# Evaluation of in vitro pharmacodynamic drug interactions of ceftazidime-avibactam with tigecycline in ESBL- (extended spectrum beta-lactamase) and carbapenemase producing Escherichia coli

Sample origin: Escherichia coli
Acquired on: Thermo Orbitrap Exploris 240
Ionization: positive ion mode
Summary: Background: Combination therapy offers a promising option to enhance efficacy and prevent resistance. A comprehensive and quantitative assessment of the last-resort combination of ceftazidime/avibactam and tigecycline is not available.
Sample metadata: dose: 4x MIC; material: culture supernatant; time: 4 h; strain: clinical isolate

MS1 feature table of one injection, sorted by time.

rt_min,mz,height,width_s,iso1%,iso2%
9.57,495.256,9.8e5,11,28,-
9.57,487.203,8.9e5,7,27,-
9.57,642.308,6.8e5,10,39,-
9.57,315.177,5.6e5,7,-,-
9.58,166.086,5.7e6,33,-,-
9.58,72.081,4.1e6,4,-,-
9.58,150.058,3.5e6,20,-,-
9.58,465.201,3.2e6,8,19,5
9.58,244.129,3.0e6,7,11,-
9.58,449.214,2.6e6,7,22,-
9.58,558.287,2.5e6,8,26,5
9.58,189.123,1.6e6,16,11,-
9.58,302.182,1.5e6,9,13,-
9.58,580.269,1.1e6,7,24,-
9.58,180.086,1.0e6,7,-,-
9.58,459.245,5.7e5,8,26,-
9.58,487.183,5.2e5,7,-,-
9.58,275.125,4.9e5,14,-,-
9.60,362.192,9.6e5,8,20,-
9.60,759.346,8.4e5,15,25,-
9.62,261.144,3.8e6,4,10,-
9.62,104.053,5.3e5,34,-,-
9.62,354.078,5.0e5,7,-,-
9.62,217.118,4.9e5,4,-,-
9.63,166.086,5.8e6,11,-,-
9.63,736.361,2.1e6,15,43,10
9.63,244.165,1.8e6,14,12,-
9.63,285.088,8.5e5,9,-,-
9.63,543.277,7.7e5,13,-,-
9.63,303.130,6.0e5,10,-,-
9.63,387.187,5.8e5,8,-,-
9.63,721.314,5.7e5,11,33,-
9.63,253.093,4.9e5,8,-,-
9.65,758.343,1.9e6,15,-,-
9.65,265.085,8.2e5,8,-,-
9.66,301.082,2.2e6,10,11,-
9.68,239.102,2.0e6,7,15,-
9.68,488.234,1.1e6,7,23,17
9.68,416.214,1.1e6,9,-,-
9.68,536.237,7.0e5,5,-,-
9.68,390.187,6.8e5,8,-,-
9.69,247.129,3.8e6,8,11,-
9.69,355.197,2.1e6,10,15,-
9.69,438.195,1.0e6,7,16,-
9.69,416.286,7.3e5,14,-,-
9.69,193.633,6.5e5,7,-,-
9.69,289.150,5.3e5,9,-,-
9.71,501.314,1.4e6,9,22,-
9.71,656.324,8.3e5,9,24,-
9.71,227.139,6.4e5,14,-,-
9.71,258.134,5.1e5,6,-,-
9.71,340.147,4.7e5,11,-,-
9.72,318.166,1.7e6,16,-,-
9.72,476.283,1.0e6,23,27,-
9.72,133.105,7.9e5,112,-,-
9.72,704.392,6.5e5,7,38,-
9.72,515.281,6.0e5,6,-,-
9.72,575.303,6.0e5,6,-,-
9.74,241.118,1.4e6,6,-,-
9.74,267.109,9.2e5,7,-,-
9.74,259.142,8.5e5,6,-,-
9.74,597.334,6.3e5,6,-,-
9.74,627.345,6.0e5,6,-,-
9.75,533.232,1.4e6,39,-,-
9.75,560.303,7.3e5,6,-,-
9.75,683.334,5.5e5,9,38,-
9.77,392.190,1.9e6,9,14,-
9.77,553.801,1.4e6,22,78,-
9.77,328.198,1.4e6,6,20,-
9.77,203.114,1.3e6,7,-,-
9.77,331.172,1.2e6,6,-,-
9.77,206.102,1.2e6,7,-,-
9.77,225.127,7.6e5,6,-,-
9.77,155.093,6.8e5,9,-,-
9.77,301.150,6.3e5,8,-,-
9.77,430.193,6.1e5,9,29,-
9.77,457.240,4.8e5,7,-,-
9.79,511.250,3.3e6,33,30,-
9.79,243.145,1.2e6,7,-,-
9.79,362.180,1.1e6,12,16,-
9.80,357.188,1.9e6,6,15,-
9.80,325.148,6.0e5,9,-,-
9.80,271.165,5.7e5,19,-,-
9.80,404.192,5.6e5,8,-,-
9.80,427.182,5.2e5,7,-,-
9.80,311.135,5.1e5,7,-,-
9.80,630.308,5.0e5,7,-,-
9.80,228.418,4.9e5,5,-,-
9.82,288.203,3.2e6,8,12,-
9.82,287.171,2.9e6,11,15,-
9.82,536.318,1.8e6,8,30,-
9.82,303.166,1.5e6,7,13,-
9.82,246.145,1.4e6,9,-,-
9.82,203.102,1.3e6,9,-,-
9.82,598.319,9.8e5,8,31,-
9.82,269.151,8.6e5,9,-,-
9.82,331.234,5.5e5,11,-,-
9.82,648.295,4.9e5,13,-,-
9.83,304.150,1.0e6,7,15,-
9.83,617.360,8.3e5,9,27,-
